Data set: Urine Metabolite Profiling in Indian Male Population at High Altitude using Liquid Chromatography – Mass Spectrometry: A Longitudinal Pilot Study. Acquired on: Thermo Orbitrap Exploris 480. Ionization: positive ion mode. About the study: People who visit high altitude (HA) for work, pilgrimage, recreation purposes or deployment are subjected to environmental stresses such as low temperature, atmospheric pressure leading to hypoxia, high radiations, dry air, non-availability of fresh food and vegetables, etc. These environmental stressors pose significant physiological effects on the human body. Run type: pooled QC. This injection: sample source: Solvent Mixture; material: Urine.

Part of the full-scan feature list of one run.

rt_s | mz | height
66 | 102.055 | 2.5e6
66 | 149.046 | 2.4e6
66 | 275.161 | 2.3e6
66 | 104.053 | 2.3e6
66 | 136.037 | 2.2e6
66 | 201.124 | 2.1e6
66 | 229.165 | 2.1e6
66 | 252.054 | 2.0e6
66 | 121.072 | 1.5e7
66 | 146.118 | 1.3e7
66 | 247.129 | 8.8e6
66 | 360.141 | 7.7e6
66 | 126.091 | 6.5e6
66 | 229.161 | 6.5e6
66 | 263.110 | 3.8e6
66 | 291.112 | 2.8e6
66 | 126.055 | 2.7e6
66 | 228.098 | 2.6e6
66 | 144.113 | 2.3e6
67 | 184.058 | 1.6e7
67 | 283.140 | 1.6e7
67 | 140.034 | 1.5e7
67 | 229.147 | 7.6e6
67 | 154.086 | 6.4e6
67 | 159.028 | 6.2e6
67 | 112.039 | 5.6e6
67 | 211.119 | 5.0e6
67 | 231.159 | 4.6e6
67 | 154.098 | 4.4e6
67 | 368.107 | 3.6e6
67 | 324.081 | 3.2e6
67 | 124.076 | 2.9e6
67 | 174.076 | 2.6e6
67 | 252.098 | 2.4e6
67 | 175.002 | 2.1e6
68 | 255.095 | 1.6e7
68 | 172.040 | 8.6e6
68 | 144.066 | 6.8e6
68 | 302.099 | 5.7e6
68 | 271.069 | 5.2e6
68 | 238.075 | 4.3e6
68 | 132.048 | 2.6e6
68 | 176.128 | 2.4e6
68 | 369.214 | 2.3e6
68 | 106.050 | 2.1e6
69 | 242.052 | 1.1e7
69 | 127.062 | 7.9e6
69 | 230.152 | 6.8e6
69 | 110.060 | 5.1e6
69 | 345.141 | 4.1e6
69 | 432.188 | 4.0e6
69 | 411.152 | 2.8e6
69 | 260.088 | 2.2e6
69 | 143.034 | 2.2e6
70 | 196.072 | 1.5e7
70 | 168.113 | 1.5e7
70 | 255.134 | 1.5e7
70 | 426.064 | 1.1e7
70 | 230.990 | 8.8e6
70 | 319.066 | 8.6e6
70 | 332.134 | 6.0e6
70 | 408.054 | 4.8e6
70 | 195.077 | 3.8e6
70 | 245.113 | 2.6e6
70 | 243.134 | 2.3e6
70 | 364.064 | 2.1e6
70 | 329.039 | 2.0e6
71 | 147.077 | 1.2e7
71 | 171.113 | 1.1e7
71 | 190.071 | 9.2e6
71 | 212.053 | 6.7e6
71 | 162.058 | 4.8e6
71 | 249.054 | 4.7e6
71 | 125.071 | 4.7e6
71 | 352.124 | 4.5e6
71 | 143.082 | 4.1e6
71 | 334.114 | 4.1e6
71 | 210.061 | 3.7e6
71 | 134.045 | 3.2e6
71 | 374.106 | 2.5e6
71 | 446.152 | 2.4e6
71 | 217.119 | 2.3e6
71 | 115.050 | 2.3e6
72 | 118.086 | 1.7e7
72 | 360.033 | 1.7e7
72 | 100.076 | 1.3e7
72 | 304.067 | 1.3e7
72 | 121.040 | 9.9e6
72 | 233.113 | 9.0e6
72 | 240.095 | 7.4e6
72 | 159.077 | 6.7e6
72 | 256.031 | 6.7e6
72 | 227.103 | 5.5e6
72 | 286.056 | 5.4e6
72 | 276.072 | 3.5e6
72 | 435.136 | 3.1e6
72 | 260.124 | 2.7e6
72 | 331.173 | 2.6e6
72 | 169.059 | 2.4e6
72 | 193.034 | 2.4e6
72 | 316.103 | 2.3e6
72 | 168.077 | 2.2e6
72 | 262.092 | 2.1e6
72 | 258.061 | 2.1e6
73 | 156.077 | 1.7e7
73 | 201.087 | 1.7e7
73 | 218.114 | 1.7e7
73 | 420.198 | 9.0e6
73 | 132.066 | 8.4e6
73 | 499.117 | 6.0e6
73 | 142.061 | 4.2e6
73 | 244.129 | 3.9e6
73 | 256.070 | 3.1e6
73 | 317.146 | 2.3e6
74 | 139.050 | 2.0e7
74 | 179.118 | 1.1e7
74 | 240.135 | 1.1e7
74 | 317.081 | 9.2e6
74 | 173.140 | 4.7e6
74 | 246.088 | 4.2e6
74 | 268.104 | 3.7e6
74 | 318.130 | 3.6e6
74 | 168.015 | 3.3e6
74 | 750.303 | 2.9e6
75 | 199.083 | 9.9e6
75 | 305.098 | 8.7e6
75 | 171.088 | 7.3e6
75 | 263.110 | 7.0e6
75 | 220.129 | 6.4e6
75 | 148.061 | 6.1e6
75 | 241.129 | 5.7e6
75 | 374.131 | 5.4e6
75 | 387.199 | 4.2e6
75 | 225.043 | 3.3e6
75 | 270.145 | 2.8e6
75 | 246.134 | 2.6e6
75 | 303.119 | 2.3e6
75 | 183.077 | 2.3e6
75 | 209.104 | 2.2e6
75 | 345.094 | 2.1e6
76 | 424.091 | 1.0e7
76 | 156.102 | 7.6e6
76 | 245.096 | 5.3e6
76 | 269.125 | 5.1e6
76 | 327.080 | 4.3e6
76 | 298.115 | 3.0e6
76 | 343.054 | 2.4e6
76 | 243.098 | 2.1e6
77 | 121.072 | 1.6e7
77 | 601.276 | 7.5e6
77 | 387.188 | 5.3e6
77 | 180.066 | 4.9e6
77 | 180.102 | 3.8e6
77 | 172.061 | 3.8e6
77 | 125.107 | 3.4e6
78 | 420.126 | 1.0e7
78 | 227.139 | 9.6e6
78 | 161.111 | 7.7e6
78 | 257.113 | 7.2e6
78 | 242.066 | 5.8e6
78 | 170.081 | 3.8e6
78 | 306.155 | 2.9e6
78 | 442.107 | 2.6e6
78 | 180.052 | 2.4e6
78 | 203.103 | 2.3e6
78 | 183.071 | 2.2e6
78 | 306.109 | 2.2e6
79 | 275.124 | 1.5e7
79 | 463.169 | 1.1e7
79 | 200.103 | 1.0e7
79 | 116.107 | 7.8e6
79 | 152.057 | 7.3e6
79 | 101.060 | 6.0e6
79 | 137.060 | 5.1e6
79 | 225.087 | 4.6e6
79 | 442.208 | 3.9e6
79 | 383.096 | 3.1e6
79 | 378.140 | 2.3e6
79 | 167.070 | 2.2e6
79 | 261.181 | 2.2e6
79 | 399.069 | 2.2e6
79 | 196.097 | 2.1e6
80 | 190.053 | 1.6e7
80 | 421.146 | 1.0e7
80 | 161.105 | 7.0e6
80 | 627.182 | 4.5e6
80 | 617.242 | 2.9e6
80 | 112.087 | 2.8e6
80 | 344.135 | 2.4e6
81 | 568.170 | 1.4e7
81 | 182.129 | 1.1e7
81 | 221.092 | 1.0e7
81 | 230.046 | 5.5e6
81 | 188.092 | 4.8e6
81 | 271.140 | 4.7e6
81 | 132.048 | 4.2e6
81 | 466.150 | 3.9e6
81 | 304.067 | 3.9e6
81 | 186.113 | 3.5e6
81 | 209.064 | 2.9e6
81 | 175.087 | 2.8e6
82 | 288.119 | 1.9e7
82 | 529.134 | 1.7e7
82 | 223.021 | 1.5e7
82 | 256.093 | 1.5e7
82 | 229.119 | 8.5e6
82 | 274.104 | 8.4e6
82 | 150.091 | 8.2e6
82 | 528.139 | 7.9e6
82 | 455.116 | 7.2e6
82 | 168.102 | 6.1e6
82 | 314.092 | 4.6e6
82 | 415.121 | 4.1e6
82 | 162.058 | 3.4e6
82 | 375.159 | 3.4e6
82 | 639.120 | 3.0e6
82 | 226.108 | 2.9e6
82 | 230.103 | 2.8e6
82 | 195.026 | 2.7e6
82 | 238.075 | 2.6e6
82 | 290.160 | 2.3e6
82 | 122.027 | 2.2e6
82 | 233.150 | 2.2e6
82 | 198.074 | 2.0e6
83 | 176.092 | 7.6e6
83 | 512.155 | 5.9e6
83 | 261.145 | 3.3e6
83 | 370.173 | 3.2e6
83 | 429.133 | 2.8e6
83 | 123.092 | 2.3e6
84 | 503.151 | 9.5e6
84 | 502.156 | 8.4e6
84 | 245.161 | 7.3e6
84 | 542.187 | 6.3e6
84 | 136.062 | 5.6e6
84 | 271.093 | 5.2e6
84 | 371.168 | 4.2e6
84 | 771.195 | 4.2e6
84 | 164.074 | 4.0e6
84 | 486.173 | 2.9e6
84 | 797.178 | 2.6e6
84 | 194.118 | 2.4e6
84 | 297.058 | 2.3e6
84 | 151.062 | 2.2e6
84 | 389.138 | 2.1e6
84 | 226.119 | 2.1e6
84 | 613.137 | 2.0e6
85 | 147.044 | 1.4e7
85 | 123.044 | 1.1e7
85 | 119.049 | 7.4e6
85 | 171.089 | 6.1e6
85 | 427.194 | 6.0e6
85 | 187.144 | 5.4e6
85 | 470.130 | 4.9e6
85 | 171.113 | 4.2e6
85 | 269.150 | 3.6e6
85 | 564.139 | 3.2e6
85 | 443.097 | 2.7e6
85 | 241.130 | 2.5e6
85 | 286.092 | 2.5e6
85 | 745.212 | 2.4e6
85 | 226.373 | 2.2e6
85 | 363.155 | 2.1e6
85 | 166.050 | 2.1e6
86 | 142.098 | 5.6e6
86 | 283.152 | 5.3e6
86 | 301.085 | 4.9e6
86 | 206.102 | 4.0e6
86 | 339.178 | 3.7e6
86 | 319.066 | 3.2e6
86 | 361.209 | 2.9e6
86 | 440.167 | 2.6e6
87 | 138.091 | 1.0e7
87 | 185.092 | 7.9e6
87 | 180.088 | 6.9e6
87 | 172.108 | 6.4e6
87 | 316.097 | 6.1e6
87 | 362.102 | 5.1e6
87 | 285.102 | 3.3e6
87 | 601.199 | 2.9e6
87 | 234.134 | 2.4e6
87 | 167.082 | 2.3e6
88 | 277.086 | 1.2e7
88 | 169.035 | 6.0e6
88 | 215.103 | 5.0e6
88 | 259.093 | 4.3e6
88 | 158.093 | 2.9e6
88 | 272.113 | 2.8e6
88 | 105.037 | 2.1e6
89 | 165.055 | 1.9e7
89 | 156.066 | 8.2e6
89 | 169.134 | 5.9e6
89 | 252.090 | 5.5e6
89 | 283.140 | 5.2e6
89 | 192.069 | 2.8e6
89 | 190.108 | 2.5e6
90 | 238.155 | 1.8e7
90 | 121.072 | 1.5e7
90 | 199.083 | 1.4e7
90 | 112.087 | 1.2e7
90 | 263.114 | 5.6e6
90 | 175.121 | 3.8e6
90 | 152.057 | 3.0e6
90 | 358.161 | 2.3e6
90 | 190.017 | 2.3e6
90 | 294.101 | 2.3e6
90 | 169.061 | 2.0e6
91 | 171.088 | 9.2e6
91 | 341.084 | 3.8e6
91 | 347.193 | 3.7e6
91 | 191.103 | 3.1e6
92 | 237.087 | 1.6e7
92 | 169.134 | 1.3e7
92 | 220.082 | 2.4e6
93 | 266.070 | 1.0e7
93 | 174.055 | 6.7e6
93 | 133.105 | 5.9e6
93 | 259.075 | 2.6e6
93 | 225.087 | 2.3e6
93 | 146.060 | 2.2e6
94 | 227.139 | 9.3e6
94 | 297.058 | 5.3e6
94 | 267.134 | 4.3e6
94 | 448.157 | 3.6e6
94 | 286.140 | 2.0e6
95 | 233.113 | 1.4e7
95 | 246.097 | 4.4e6
95 | 245.113 | 3.7e6
95 | 452.177 | 3.1e6
96 | 386.114 | 1.1e7
96 | 195.077 | 9.6e6
96 | 212.103 | 7.6e6
96 | 226.155 | 7.3e6
96 | 393.133 | 6.5e6
96 | 365.138 | 4.1e6
96 | 294.155 | 3.8e6
96 | 250.075 | 3.7e6
96 | 235.075 | 3.6e6
96 | 647.144 | 3.6e6
96 | 654.164 | 2.9e6
96 | 261.054 | 2.4e6
97 | 121.072 | 1.3e7
97 | 415.118 | 1.0e7
97 | 154.086 | 9.6e6
97 | 217.017 | 7.2e6
97 | 137.060 | 6.5e6
97 | 495.075 | 5.6e6
97 | 242.114 | 4.3e6
97 | 203.103 | 3.8e6
97 | 387.123 | 3.5e6
97 | 156.113 | 3.4e6
97 | 256.025 | 2.0e6
98 | 218.048 | 8.7e6
98 | 479.080 | 4.7e6
98 | 322.071 | 3.9e6
98 | 676.148 | 3.4e6
98 | 1034.163 | 3.0e6
98 | 756.105 | 2.6e6
98 | 249.054 | 2.0e6
99 | 128.071 | 8.1e6
99 | 216.033 | 7.4e6
99 | 179.037 | 5.9e6
99 | 784.100 | 5.0e6
99 | 284.020 | 4.8e6
99 | 1062.158 | 2.5e6
99 | 704.143 | 2.2e6
99 | 443.113 | 2.1e6
99 | 156.113 | 1.0e7
99 | 230.114 | 5.0e6
99 | 332.092 | 4.2e6
99 | 114.055 | 2.9e6
99 | 176.038 | 2.3e6
100 | 160.097 | 1.4e7
100 | 130.050 | 1.2e7
100 | 283.140 | 5.7e6
100 | 166.098 | 5.3e6
100 | 327.155 | 2.6e6
100 | 196.097 | 2.1e6
101 | 128.071 | 1.9e7
101 | 168.063 | 1.1e7
101 | 343.064 | 6.7e6
101 | 502.156 | 5.8e6
101 | 582.113 | 5.4e6
101 | 168.088 | 4.3e6
101 | 137.046 | 4.2e6
101 | 188.092 | 4.1e6
101 | 170.081 | 3.2e6
101 | 316.114 | 3.0e6
101 | 359.038 | 2.4e6
101 | 152.082 | 2.4e6
101 | 608.187 | 2.0e6
102 | 145.050 | 2.0e7
102 | 321.082 | 1.9e7
102 | 112.076 | 1.3e7
102 | 210.076 | 7.8e6
102 | 165.077 | 6.2e6
102 | 157.097 | 5.5e6
102 | 375.224 | 3.9e6
102 | 152.057 | 3.2e6
102 | 284.099 | 2.5e6
